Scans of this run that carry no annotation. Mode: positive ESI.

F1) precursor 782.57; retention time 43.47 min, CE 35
[765.31,2] [764.38,5] [763.62,2]
[723.50,20] [722.37,100] [720.75,2]
[641.66,3] [599.61,5] [598.56,7]
[597.66,3] [576.45,1] [533.57,2]
[520.41,4] [519.77,1] [502.30,6]
[422.30,1]

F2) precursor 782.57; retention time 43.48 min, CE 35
[766.24,84] [765.35,41] [758.73,22]
[754.74,17] [748.67,20] [725.66,39]
[724.42,100] [648.39,23] [643.34,38]
[625.57,45] [599.63,23] [555.53,21]
[522.43,49] [520.54,31] [504.49,43]
[503.57,33] [502.56,72] [274.19,20]

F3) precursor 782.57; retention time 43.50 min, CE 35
[764.75,4] [723.40,26] [722.38,100]
[684.83,3] [641.75,4] [641.07,5]
[623.67,1] [619.82,1] [599.55,6]
[598.55,10] [597.53,2] [591.54,4]
[576.53,3] [545.31,2] [520.39,10]
[502.44,10] [464.60,1] [385.48,2]

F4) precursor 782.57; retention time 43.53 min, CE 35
[764.48,3] [763.52,2] [739.34,3]
[723.49,40] [722.50,100] [721.90,28]
[695.68,2] [683.68,2] [641.42,4]
[623.36,4] [599.57,8] [598.46,14]
[597.48,3] [520.41,6] [503.42,2]
[502.41,13] [385.40,4] [367.38,2]

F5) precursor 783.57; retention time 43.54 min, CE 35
[765.73,48] [724.38,98] [723.49,56]
[722.40,35] [665.32,15] [642.50,39]
[611.69,18] [603.40,17] [600.82,27]
[598.52,14] [521.46,26] [520.70,64]
[503.46,40] [502.57,100] [467.59,13]
[373.30,17] [367.86,15] [265.42,13]

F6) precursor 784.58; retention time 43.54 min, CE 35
[765.97,44] [748.53,17] [724.31,100]
[722.89,20] [643.79,15] [642.32,31]
[613.37,11] [611.54,12] [601.60,12]
[528.12,18] [522.62,18] [521.62,67]
[520.34,23] [504.55,15] [503.55,76]
[502.42,56] [461.38,12] [453.37,16]

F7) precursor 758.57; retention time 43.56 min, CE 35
[739.40,21] [672.86,28] [659.63,76]
[625.71,45] [599.16,100] [576.71,24]
[575.72,28] [572.51,17] [539.66,17]
[503.61,26] [502.70,69] [501.26,22]
[497.55,55] [496.40,65] [479.50,19]
[478.50,84] [455.67,26] [443.62,16]

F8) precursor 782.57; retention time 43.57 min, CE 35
[766.28,15] [765.46,73] [750.59,16]
[724.58,100] [723.88,84] [722.77,43]
[642.59,57] [641.51,36] [624.37,30]
[621.86,17] [611.67,29] [600.54,18]
[599.24,18] [521.45,27] [520.41,33]
[503.56,53] [502.52,41] [378.21,16]

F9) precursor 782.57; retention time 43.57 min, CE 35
[766.37,100] [752.14,9] [725.02,28]
[672.71,7] [658.85,10] [643.52,41]
[642.74,29] [625.34,13] [601.67,25]
[599.51,17] [543.58,8] [522.42,18]
[521.36,13] [520.52,28] [504.22,33]
[502.53,33] [488.31,8] [339.27,9]

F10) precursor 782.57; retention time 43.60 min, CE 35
[763.17,2] [746.10,2] [723.54,43]
[722.51,100] [721.88,24] [641.49,6]
[623.60,3] [599.40,8] [598.55,18]
[597.55,2] [590.47,3] [576.57,3]
[525.51,2] [524.55,2] [520.63,8]
[502.44,11] [501.75,2] [442.24,2]

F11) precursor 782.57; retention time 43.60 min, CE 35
[765.47,88] [747.60,15] [724.42,100]
[723.20,55] [696.03,18] [695.35,14]
[657.36,15] [652.21,19] [642.58,69]
[611.86,34] [600.26,38] [599.27,20]
[521.46,32] [520.46,21] [503.44,36]
[502.67,43] [317.18,29] [263.16,15]

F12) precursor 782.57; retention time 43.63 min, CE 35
[764.42,8] [723.52,30] [722.53,100]
[721.71,17] [641.44,5] [599.46,8]
[598.51,12] [597.60,2] [587.33,1]
[576.65,3] [556.72,2] [525.41,2]
[523.42,2] [520.45,7] [502.50,11]
[480.46,1] [385.24,2] [254.44,1]

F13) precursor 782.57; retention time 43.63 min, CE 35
[765.46,100] [737.55,36] [724.53,74]
[723.41,22] [663.19,20] [658.17,20]
[653.62,33] [642.57,83] [632.28,27]
[559.54,24] [537.39,20] [521.39,40]
[520.62,42] [503.36,56] [501.78,24]
[467.35,24] [397.23,19] [333.34,21]

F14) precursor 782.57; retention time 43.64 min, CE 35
[767.48,29] [766.54,100] [765.81,22]
[765.02,25] [728.29,16] [725.33,16]
[724.28,96] [643.51,79] [642.65,39]
[641.61,19] [625.57,64] [624.22,24]
[522.63,25] [521.52,24] [520.45,33]
[504.37,39] [503.51,37] [502.67,49]

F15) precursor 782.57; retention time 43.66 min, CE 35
[764.22,4] [745.93,1] [723.43,35]
[722.52,100] [721.79,14] [641.44,3]
[623.37,2] [621.54,1] [617.38,1]
[599.45,4] [598.57,12] [597.92,4]
[576.76,1] [525.51,2] [520.42,6]
[502.46,11] [351.37,1] [346.41,2]

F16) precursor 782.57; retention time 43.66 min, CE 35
[765.56,86] [724.44,100] [723.46,86]
[700.48,9] [685.42,10] [680.96,18]
[655.54,12] [642.50,40] [641.41,18]
[624.66,20] [611.53,10] [600.69,15]
[521.30,27] [503.44,63] [502.50,24]
[396.37,8] [385.51,11] [333.26,14]

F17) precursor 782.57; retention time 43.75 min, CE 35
[763.23,1] [723.41,35] [722.34,100]
[695.72,1] [641.40,8] [640.09,1]
[599.49,5] [598.33,15] [587.72,1]
[520.20,10] [502.50,11] [479.11,2]
[385.40,3] [329.39,1]

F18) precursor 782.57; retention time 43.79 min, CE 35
[767.54,18] [766.58,100] [731.56,17]
[724.43,58] [643.44,36] [625.47,20]
[623.49,43] [613.55,24] [600.48,24]
[599.45,27] [544.38,18] [522.55,61]
[521.54,16] [504.61,62] [503.55,40]
[502.43,48] [424.28,16] [325.31,18]

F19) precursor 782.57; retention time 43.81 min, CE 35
[763.43,3] [739.80,2] [723.61,29]
[722.53,100] [721.45,10] [684.35,3]
[641.64,5] [638.45,2] [623.76,4]
[599.66,8] [598.73,11] [597.99,5]
[592.48,2] [559.76,5] [525.40,2]
[520.32,8] [502.40,16] [390.54,2]

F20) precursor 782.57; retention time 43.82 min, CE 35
[766.49,49] [765.59,24] [743.52,14]
[725.79,13] [725.15,30] [724.18,98]
[661.46,15] [643.88,11] [642.05,22]
[625.13,14] [600.60,14] [599.48,11]
[522.28,14] [521.45,27] [520.45,23]
[504.53,39] [503.40,40] [502.40,100]

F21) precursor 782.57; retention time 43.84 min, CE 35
[764.47,2] [746.65,1] [723.49,34]
[722.45,100] [721.81,26] [677.25,1]
[641.41,4] [623.49,2] [599.47,5]
[598.43,10] [597.45,2] [525.18,3]
[520.54,6] [502.51,11] [472.22,1]
[385.28,2]

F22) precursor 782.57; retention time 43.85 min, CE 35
[766.68,56] [765.89,61] [725.30,35]
[724.46,85] [723.37,31] [685.27,18]
[643.54,28] [642.66,31] [625.65,35]
[522.53,38] [521.36,24] [504.58,100]
[503.44,28] [502.39,53] [476.24,17]
[472.71,19] [461.33,16] [394.73,16]

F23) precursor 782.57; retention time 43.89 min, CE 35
[766.56,56] [765.58,43] [748.55,23]
[741.77,16] [725.41,30] [724.35,100]
[643.49,16] [625.71,20] [601.53,13]
[522.53,36] [521.54,16] [520.40,30]
[504.43,47] [503.45,29] [502.48,76]
[453.25,15] [314.31,14] [304.20,13]

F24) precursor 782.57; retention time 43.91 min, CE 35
[765.18,2] [764.22,1] [733.09,1]
[724.96,1] [723.58,29] [722.53,100]
[721.83,28] [708.37,2] [668.26,1]
[666.31,1] [641.80,3] [599.56,9]
[598.52,12] [597.71,3] [524.04,1]
[520.33,7] [502.35,12] [486.94,2]

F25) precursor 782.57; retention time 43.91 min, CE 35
[765.66,21] [765.02,14] [724.45,100]
[723.50,87] [685.80,12] [676.58,8]
[671.35,12] [642.47,18] [599.94,15]
[559.33,13] [521.37,30] [503.31,19]
[502.53,38] [492.09,10] [407.92,8]
[386.47,13] [353.41,11] [307.64,9]

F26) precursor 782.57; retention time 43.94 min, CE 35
[763.43,2] [759.55,1] [748.52,1]
[723.46,30] [722.51,100] [721.82,21]
[706.63,1] [670.60,1] [641.99,1]
[641.15,3] [599.48,9] [598.61,14]
[525.54,2] [520.44,9] [518.97,3]
[502.43,10] [436.46,1] [353.22,1]

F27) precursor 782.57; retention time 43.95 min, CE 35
[774.74,37] [766.40,47] [741.68,24]
[738.62,33] [725.21,71] [724.35,71]
[713.61,19] [695.40,19] [643.45,57]
[625.65,32] [600.44,25] [560.37,30]
[528.05,34] [520.44,100] [504.63,76]
[503.96,59] [502.49,58] [479.75,15]

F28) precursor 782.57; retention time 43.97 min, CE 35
[763.79,2] [723.42,26] [722.44,100]
[721.70,16] [684.69,2] [641.31,4]
[625.56,2] [619.65,1] [599.48,5]
[598.56,12] [597.79,6] [525.40,2]
[520.28,9] [502.50,14] [495.36,1]
[445.44,1] [396.02,1] [385.28,2]

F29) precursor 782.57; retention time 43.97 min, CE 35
[765.72,51] [747.51,12] [724.55,98]
[723.28,100] [675.28,13] [642.62,31]
[641.55,11] [624.66,14] [600.48,18]
[599.46,20] [597.85,18] [595.60,11]
[545.14,14] [521.43,40] [520.34,50]
[503.46,70] [502.42,54] [333.40,12]

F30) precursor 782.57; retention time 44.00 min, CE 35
[763.85,2] [749.47,2] [723.50,36]
[722.49,100] [721.69,22] [701.79,4]
[641.45,2] [632.51,2] [624.26,2]
[623.56,1] [599.70,4] [598.59,15]
[597.45,4] [559.42,1] [520.45,10]
[502.51,11] [479.60,2] [389.67,1]

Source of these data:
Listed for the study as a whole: Medicago truncatula, blank sample
Instrument: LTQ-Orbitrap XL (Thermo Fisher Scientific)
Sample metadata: treatment: 13C-labeled; tissue: shoot; cultivar: Jemalong A17; organism: Medicago truncatula
Project: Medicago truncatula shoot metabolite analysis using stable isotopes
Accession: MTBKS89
